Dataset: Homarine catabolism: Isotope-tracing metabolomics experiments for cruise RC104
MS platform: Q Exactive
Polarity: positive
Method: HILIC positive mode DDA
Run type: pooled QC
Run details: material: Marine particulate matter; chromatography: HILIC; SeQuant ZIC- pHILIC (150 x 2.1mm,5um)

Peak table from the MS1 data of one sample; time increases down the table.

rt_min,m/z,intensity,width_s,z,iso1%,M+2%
10.60,821.069,2.1e4,44,-,-,-
10.60,662.060,2.1e4,26,-,-,-
10.60,495.063,1.9e4,49,-,-,-
10.60,869.080,1.8e4,34,-,-,-
10.60,397.044,1.8e4,28,-,-,-
10.60,601.018,1.8e4,47,-,-,-
10.60,872.575,1.5e4,8,-,-,-
10.60,314.544,1.4e4,9,-,-,-
10.60,761.027,1.3e4,17,-,-,-
10.60,170.951,1.2e4,11,-,-,-
10.62,203.097,6.6e4,16,-,-,-
10.62,170.010,6.1e4,72,-,-,-
10.62,497.059,4.7e4,47,-,-,-
10.62,549.064,4.3e4,31,-,-,-
10.62,450.047,4.2e4,30,-,-,-
10.62,312.547,4.0e4,29,-,-,-
10.62,870.079,3.4e4,24,-,-,-
10.62,341.045,3.4e4,18,-,-,-
10.62,604.064,3.2e4,32,-,-,-
10.62,420.550,3.1e4,33,-,-,-
10.62,289.041,3.1e4,42,-,-,-
10.62,658.066,2.8e4,40,-,-,-
10.62,313.545,2.7e4,33,-,-,-
10.62,603.065,2.6e4,47,-,-,-
10.62,313.053,2.4e4,18,-,-,-
10.62,310.550,2.3e4,43,-,-,-
10.62,741.097,2.3e4,48,-,-,-
10.62,151.042,2.2e4,17,-,-,-
10.62,95.049,2.1e4,5,-,-,-
10.62,819.072,2.0e4,49,-,-,-
10.62,873.573,1.8e4,31,-,-,-
10.62,216.095,1.5e4,28,-,-,-
10.62,91.040,1.4e4,23,-,-,-
10.62,127.039,1.4e4,14,-,-,-
10.62,555.554,1.3e4,22,-,-,-
10.62,202.100,1.2e4,17,-,-,-
10.64,607.059,5.8e4,44,-,-,-
10.64,552.558,2.3e4,43,-,-,-
10.64,145.049,1.9e4,21,-,-,-
10.64,199.180,1.7e4,54,-,-,-
10.64,238.984,1.6e4,56,-,-,-
10.64,187.978,1.4e4,20,-,-,-
10.64,505.048,9.8e3,10,-,-,-
10.67,337.051,3.6e4,24,-,-,-
10.67,106.042,3.4e4,72,-,-,-
10.67,366.548,2.1e4,29,-,-,-
10.67,599.021,1.6e4,39,-,-,-
10.67,358.510,1.3e4,37,-,-,-
10.67,664.057,1.3e4,17,-,-,-
10.67,737.103,1.1e4,24,-,-,-
10.67,245.095,1.1e4,22,-,-,-
10.67,134.096,9.7e3,12,-,-,-
10.69,209.980,5.2e4,64,-,-,-
10.69,93.055,3.9e4,16,-,-,-
10.69,608.058,3.9e4,24,-,-,-
10.69,720.054,3.4e4,49,-,-,-
10.69,184.967,3.1e4,52,-,-,-
10.69,71.038,2.7e4,58,-,-,-
10.69,553.557,2.6e4,37,-,-,-
10.69,182.987,2.0e4,59,-,-,-
10.69,202.093,1.8e4,20,-,-,-
10.69,360.507,1.4e4,15,-,-,-
10.69,363.553,1.3e4,13,-,-,-
10.69,315.050,9.4e3,7,-,-,-
10.69,196.067,7.9e3,8,-,-,-
10.71,156.977,6.0e4,78,-,-,-
10.71,389.056,3.8e4,43,-,-,-
10.71,182.970,3.0e4,47,-,-,-
10.71,364.551,2.1e4,29,-,-,-
10.71,143.154,2.0e4,39,-,-,-
10.71,115.060,1.9e4,41,-,-,-
10.71,173.991,1.7e4,56,-,-,-
10.71,112.089,1.4e4,54,-,-,-
10.71,91.543,1.2e4,12,-,-,-
10.71,234.041,1.0e4,9,-,-,-
10.73,234.989,1.9e4,55,-,-,-
10.73,416.556,1.7e4,21,-,-,-
10.73,256.110,1.6e4,16,-,-,-
10.73,193.133,1.3e4,23,-,-,-
10.73,83.038,1.1e4,9,-,-,-
10.75,417.554,3.6e4,23,-,-,-
10.75,367.497,2.6e4,41,-,-,-
10.75,206.987,1.9e4,63,-,-,-
10.75,183.030,1.5e4,28,-,-,-
10.75,872.574,1.2e4,15,-,-,-
10.77,232.043,2.5e4,48,-,-,-
10.77,199.005,1.6e4,52,-,-,-
10.77,159.149,1.0e4,14,-,-,-
10.80,86.080,2.9e4,81,-,-,-
10.80,186.971,2.6e4,45,-,-,-
10.80,392.287,1.4e4,7,-,-,-
10.80,143.064,1.3e4,46,-,-,-
10.80,73.035,1.2e4,31,-,-,-
10.80,197.964,1.1e4,11,-,-,-
10.80,274.274,9.8e3,15,-,-,-
10.80,146.010,9.1e3,9,-,-,-
10.82,344.041,4.0e4,32,-,-,-
10.82,166.053,3.8e4,36,-,-,-
10.82,174.988,3.1e4,57,-,-,-
10.82,95.050,2.7e4,29,-,-,-
10.82,173.059,1.4e4,41,-,-,-
10.82,236.074,1.3e4,18,-,-,-
10.82,760.027,1.2e4,16,-,-,-
10.82,202.107,1.1e4,24,-,-,-
10.82,258.989,9.4e3,12,-,-,-
10.82,177.054,8.4e3,10,-,-,-
10.85,289.139,5.8e4,17,-,-,-
10.85,329.134,5.1e4,26,1,27,-
10.85,157.987,2.3e4,45,-,-,-
10.85,133.968,1.3e4,38,-,-,-
10.85,343.005,1.2e4,21,-,-,-
10.87,101.108,5.0e4,58,-,-,-
10.87,91.042,1.4e4,28,-,-,-
10.87,109.076,1.1e4,87,-,-,-
10.87,314.544,9.9e3,6,-,-,-
10.87,307.903,8.3e3,12,-,-,-
10.90,259.129,3.8e4,14,-,-,-
10.90,128.983,1.7e4,59,-,-,-
10.90,147.092,1.7e4,127,-,-,-
10.90,130.980,1.2e4,39,-,-,-
10.90,97.040,1.1e4,13,-,-,-
10.90,141.138,1.0e4,8,-,-,-
10.92,188.968,1.7e4,51,-,-,-
10.92,305.003,1.5e4,25,-,-,-
10.92,118.035,9.4e3,19,-,-,-
10.94,169.028,6.2e4,48,-,-,-
10.94,185.980,4.8e4,76,-,-,-
10.94,138.022,3.7e4,45,-,-,-
10.94,236.986,2.4e4,54,-,-,-
10.94,248.124,2.3e4,32,-,-,-
10.94,179.162,1.0e4,9,-,-,-
10.94,107.061,9.8e3,11,-,-,-
10.94,163.011,8.8e3,24,-,-,-
10.96,195.013,3.8e4,63,-,-,-
10.96,204.123,3.2e4,29,-,-,-
10.96,140.011,2.5e4,28,-,-,-
10.96,214.017,1.4e4,15,-,-,-
10.98,115.557,3.4e4,72,-,-,-
10.98,172.152,1.0e4,11,-,-,-
10.99,269.027,1.8e4,24,-,-,-
10.99,260.986,1.5e4,24,-,-,-
10.99,201.011,1.4e4,49,-,-,-
10.99,602.016,1.3e4,16,-,-,-
11.02,98.985,7.0e4,29,-,-,-
11.02,164.092,6.9e4,21,-,-,-
11.02,153.984,4.9e4,70,-,-,-
11.02,172.007,4.4e4,72,-,-,-
11.02,117.955,3.3e4,45,-,-,-
11.02,147.076,2.6e4,26,-,-,-
11.02,173.021,2.1e4,28,-,-,-
11.02,208.984,1.9e4,59,-,-,-
11.02,189.123,1.4e4,29,-,-,-
11.02,310.053,1.4e4,25,-,-,-
11.02,218.964,1.2e4,35,-,-,-
11.04,174.087,6.2e4,16,-,-,-
11.04,124.006,2.4e4,37,-,-,-
11.04,185.987,2.2e4,54,-,-,-
11.04,213.981,2.2e4,28,-,-,-
11.04,600.019,1.7e4,61,-,-,-
11.04,122.085,1.4e4,28,-,-,-
11.04,348.148,1.3e4,22,-,-,-
11.04,551.560,1.3e4,9,-,-,-
11.04,102.022,1.3e4,22,-,-,-
11.04,269.039,1.1e4,5,-,-,-
11.04,222.041,9.3e3,13,-,-,-
11.06,168.096,6.3e4,26,-,-,-
11.06,221.957,6.1e4,70,-,-,-
11.06,199.014,4.0e4,54,-,-,-
11.06,193.133,1.3e4,55,-,-,-
11.06,126.037,7.8e3,9,-,-,-
11.08,300.131,6.8e4,19,-,-,-
11.08,244.202,4.3e4,10,-,-,-
11.08,104.074,4.1e4,28,-,-,-
11.08,175.108,2.5e4,15,-,-,-
11.08,111.056,1.1e4,130,-,-,-
11.08,170.951,1.0e4,15,-,-,-
11.08,245.095,8.7e3,8,-,-,-
11.08,356.117,8.3e3,6,-,-,-
11.11,167.093,3.4e4,29,-,-,-
11.11,151.083,2.6e4,26,-,-,-
11.11,167.086,2.5e4,15,-,-,-
11.11,174.010,1.8e4,48,-,-,-
11.11,366.498,1.3e4,29,-,-,-
11.11,160.097,1.2e4,21,-,-,-
11.11,187.978,1.0e4,20,-,-,-
11.11,132.984,8.8e3,23,-,-,-
11.13,174.994,6.6e4,54,-,-,-
11.13,253.141,4.9e4,16,-,-,-
11.13,275.135,3.5e4,29,-,-,-
11.13,313.882,2.0e4,38,-,-,-
11.13,202.041,1.9e4,31,-,-,-
11.13,220.961,1.5e4,55,-,-,-
11.15,170.958,5.6e4,69,-,-,-
11.15,292.927,2.0e4,34,-,-,-
11.15,278.140,1.9e4,22,-,-,-
11.15,172.955,1.3e4,27,-,-,-
11.15,160.977,1.3e4,23,-,-,-
11.15,215.145,1.1e4,31,-,-,-
11.15,153.986,8.2e3,12,-,-,-
11.17,161.092,4.7e4,20,-,-,-
11.17,84.058,3.0e4,46,-,-,-
11.17,300.633,2.1e4,18,-,-,-
11.17,223.954,2.0e4,64,-,-,-
11.17,212.020,1.6e4,48,-,-,-
11.17,147.068,1.0e4,36,-,-,-
11.19,176.991,2.0e4,55,-,-,-
11.19,161.063,1.3e4,21,-,-,-
11.19,217.107,1.2e4,23,-,-,-
11.19,599.021,1.1e4,10,-,-,-
11.19,197.964,1.1e4,15,-,-,-
11.19,180.105,1.1e4,15,-,-,-
11.19,279.950,1.1e4,24,-,-,-
11.21,181.108,5.5e4,24,-,-,-
11.21,293.930,4.5e4,36,-,-,-
11.21,267.926,1.9e4,37,-,-,-
11.21,90.526,1.4e4,33,-,-,-
11.21,191.102,1.3e4,22,-,-,-
11.21,761.025,1.3e4,25,-,-,-
11.21,158.081,1.2e4,22,-,-,-
11.23,200.043,3.9e4,47,-,-,-
11.23,293.924,3.0e4,40,-,-,-
11.23,305.906,2.3e4,21,-,-,-
11.23,250.906,2.3e4,25,-,-,-
11.23,295.927,2.0e4,40,-,-,-
11.23,187.984,1.6e4,60,-,-,-
11.23,183.030,1.4e4,19,-,-,-
11.23,99.044,1.1e4,15,-,-,-
11.23,401.826,1.0e4,13,-,-,-
11.23,228.232,9.1e3,10,-,-,-
11.26,217.118,2.3e4,16,-,-,-
11.26,250.128,2.2e4,30,-,-,-
11.26,303.909,1.5e4,36,-,-,-
11.26,317.877,1.2e4,15,-,-,-
11.26,160.020,1.1e4,21,-,-,-
11.26,159.984,8.9e3,9,-,-,-
11.28,180.073,3.3e4,18,-,-,-
11.28,198.965,2.9e4,97,-,-,-
11.28,294.017,9.1e3,10,-,-,-
11.28,172.152,8.8e3,8,-,-,-
11.30,145.133,5.3e4,20,-,-,-
11.30,220.118,2.4e4,22,-,-,-
11.30,315.880,1.7e4,41,-,-,-
11.30,385.849,1.6e4,19,-,-,-
11.30,279.903,1.5e4,16,-,-,-
11.30,354.088,1.2e4,27,-,-,-
11.30,236.926,1.0e4,10,-,-,-
11.33,303.903,3.3e4,33,-,-,-
11.33,290.930,3.3e4,46,-,-,-
11.33,91.095,3.1e4,20,-,-,-
11.33,265.929,2.6e4,31,-,-,-
11.33,218.138,2.5e4,21,-,-,-
11.33,288.933,2.0e4,25,-,-,-
11.33,299.909,1.7e4,54,-,-,-
11.33,99.980,1.7e4,32,-,-,-
11.33,277.906,1.5e4,37,-,-,-
11.33,202.003,1.5e4,55,-,-,-
11.33,157.938,1.1e4,11,-,-,-
11.33,158.154,1.0e4,12,-,-,-
11.33,144.102,9.4e3,21,-,-,-
11.35,291.933,4.6e4,36,-,-,-
11.35,301.906,3.0e4,42,-,-,-
11.35,115.059,2.5e4,19,-,-,-
11.35,252.904,2.3e4,34,-,-,-
11.35,200.962,2.2e4,57,-,-,-
11.35,277.952,2.1e4,32,-,-,-
11.35,275.955,2.1e4,28,-,-,-
11.35,263.932,1.9e4,53,-,-,-
11.35,246.110,1.8e4,18,-,-,-
11.35,292.887,1.8e4,13,-,-,-
11.35,296.882,1.5e4,19,-,-,-
11.35,399.829,1.3e4,14,-,-,-
11.35,254.901,1.2e4,12,-,-,-
11.35,189.027,1.1e4,5,-,-,-
11.35,311.885,9.9e3,7,-,-,-
11.37,257.989,5.0e4,15,1,24,82
11.37,269.105,4.2e4,17,-,-,-
11.37,294.885,2.7e4,11,-,-,-
11.37,232.940,2.4e4,8,-,-,-
11.37,145.001,2.3e4,35,-,-,-
11.37,218.960,2.3e4,12,-,-,-
11.37,73.065,2.0e4,32,-,-,-
11.37,216.963,2.0e4,15,-,-,-
11.37,261.984,1.8e4,22,-,-,-
11.37,234.937,1.7e4,7,-,-,-
11.37,260.987,1.6e4,17,-,-,-
11.37,288.973,1.6e4,11,-,-,-
11.37,316.056,1.4e4,8,-,-,-
11.37,262.950,1.4e4,15,-,-,-
11.37,217.007,1.1e4,18,-,-,-
11.37,134.096,1.1e4,18,-,-,-
11.37,202.991,1.0e4,13,-,-,-
11.37,256.263,9.6e3,42,-,-,-
11.39,185.031,6.9e4,54,-,-,-
11.39,240.022,6.2e4,66,1,27,75
11.39,214.974,6.1e4,9,-,-,-
11.39,286.976,3.2e4,10,-,-,-
11.39,216.971,2.7e4,8,-,-,-
11.39,256.987,2.7e4,5,-,-,-
11.39,242.987,2.5e4,10,-,-,-
11.39,102.055,1.6e4,26,-,-,-
11.39,260.953,1.4e4,27,-,-,-
11.39,285.144,1.3e4,25,-,-,-
11.39,332.075,1.2e4,11,-,-,-
11.39,209.052,1.2e4,35,-,-,-
11.39,89.071,1.1e4,16,-,-,-
11.39,292.019,1.1e4,7,-,-,-
11.39,236.074,9.5e3,26,-,-,-
11.41,153.090,7.1e4,5,-,-,-
11.41,117.114,4.4e4,6,-,-,-
11.41,112.076,4.3e4,54,-,-,-
11.41,129.102,3.8e4,78,-,-,-
11.41,155.087,2.6e4,4,-,-,-
11.41,146.081,2.3e4,25,-,-,-
11.41,140.004,2.2e4,9,-,-,-
11.41,296.046,1.8e4,9,-,-,-
11.41,184.037,1.7e4,44,-,-,-
11.41,184.073,1.6e4,14,-,-,-
11.41,280.043,1.5e4,9,-,-,-
11.41,236.149,9.9e3,33,-,-,-
11.44,206.102,4.2e4,20,-,-,-
11.44,73.077,3.4e4,162,-,-,-
11.44,91.059,2.2e4,14,-,-,-
11.44,168.025,2.2e4,9,-,-,-
11.44,175.071,2.1e4,16,-,-,-
11.44,133.074,1.7e4,10,-,-,-
11.44,142.002,1.7e4,122,-,-,-
11.44,230.079,1.3e4,8,-,-,-
11.44,128.071,1.0e4,8,-,-,-
11.44,100.040,1.0e4,27,-,-,-
11.44,219.134,9.8e3,14,-,-,-
11.44,107.061,9.0e3,17,-,-,-
11.45,194.077,6.7e4,16,1,12,-
11.45,95.050,2.8e4,22,-,-,-
11.45,74.061,2.7e4,37,-,-,-
11.45,203.040,1.5e4,13,-,-,-
11.45,83.038,1.5e4,17,-,-,-
11.45,128.118,1.4e4,23,-,-,-
11.45,362.083,1.0e4,12,-,-,-
11.48,165.051,5.1e4,12,-,-,-
11.48,321.106,3.3e4,14,-,-,-
11.48,115.060,2.1e4,29,-,-,-
11.48,132.065,1.9e4,21,-,-,-
11.48,99.041,1.5e4,125,-,-,-
11.48,396.394,1.3e4,70,-,-,-
11.48,436.342,9.7e3,60,-,-,-
11.48,160.073,8.3e3,8,-,-,-
11.48,75.094,8.2e3,11,-,-,-
11.50,184.045,4.2e4,13,-,-,-
11.50,143.055,2.5e4,196,-,-,-
11.50,398.967,2.1e4,67,-,-,-
11.50,252.068,1.7e4,11,-,-,-
11.50,166.073,1.4e4,21,-,-,-
11.50,259.107,1.3e4,17,-,-,-
11.50,392.287,1.1e4,21,-,-,-
11.50,91.054,9.8e3,20,-,-,-
11.50,74.033,9.4e3,61,-,-,-
11.50,243.016,8.8e3,11,-,-,-
11.52,89.108,6.4e4,183,-,-,-
11.52,156.991,4.5e4,132,-,-,-
11.52,183.160,3.3e4,49,-,-,-
11.52,352.980,2.6e4,57,-,-,-
11.52,303.118,2.5e4,20,-,-,-
11.52,123.394,2.3e4,34,-,-,-
11.52,122.688,2.0e4,40,-,-,-
11.52,167.061,1.9e4,32,-,-,-
11.52,288.035,1.4e4,12,-,-,-
11.52,164.612,1.3e4,21,-,-,-
11.52,235.104,1.1e4,15,-,-,-
11.52,141.022,1.1e4,7,-,-,-
11.52,193.043,1.0e4,8,-,-,-
11.52,230.018,8.4e3,11,-,-,-
11.54,158.165,5.0e4,189,-,-,-
11.54,270.011,2.7e4,21,-,-,-
11.54,123.066,1.5e4,10,-,-,-
11.54,189.018,1.5e4,15,-,-,-
11.54,113.071,1.3e4,29,-,-,-
11.54,500.948,1.2e4,8,-,-,-
11.54,275.091,1.0e4,18,-,-,-
11.54,138.055,9.8e3,7,-,-,-
11.54,88.113,9.8e3,16,-,-,-
11.54,234.185,9.6e3,18,-,-,-
11.54,319.114,8.6e3,11,-,-,-
11.56,141.000,6.7e4,90,-,-,-
11.56,140.004,6.0e4,114,-,-,-
11.56,185.026,2.2e4,57,-,-,-
11.56,142.048,1.8e4,24,-,-,-
11.56,223.050,9.1e3,27,-,-,-
11.56,226.024,8.6e3,11,-,-,-
11.56,376.014,8.1e3,7,-,-,-
11.59,226.021,4.6e4,184,-,-,-
11.59,234.069,1.6e4,18,-,-,-
11.59,167.043,1.0e4,20,-,-,-
11.59,246.022,1.0e4,12,-,-,-
11.59,289.000,1.0e4,16,-,-,-
11.61,123.031,4.2e4,17,-,-,-
11.61,195.068,3.5e4,15,-,-,-
11.61,151.035,3.4e4,62,-,-,-
11.61,259.008,1.9e4,33,-,-,-
11.61,131.081,1.5e4,103,-,-,-
11.61,178.082,1.3e4,133,-,-,-
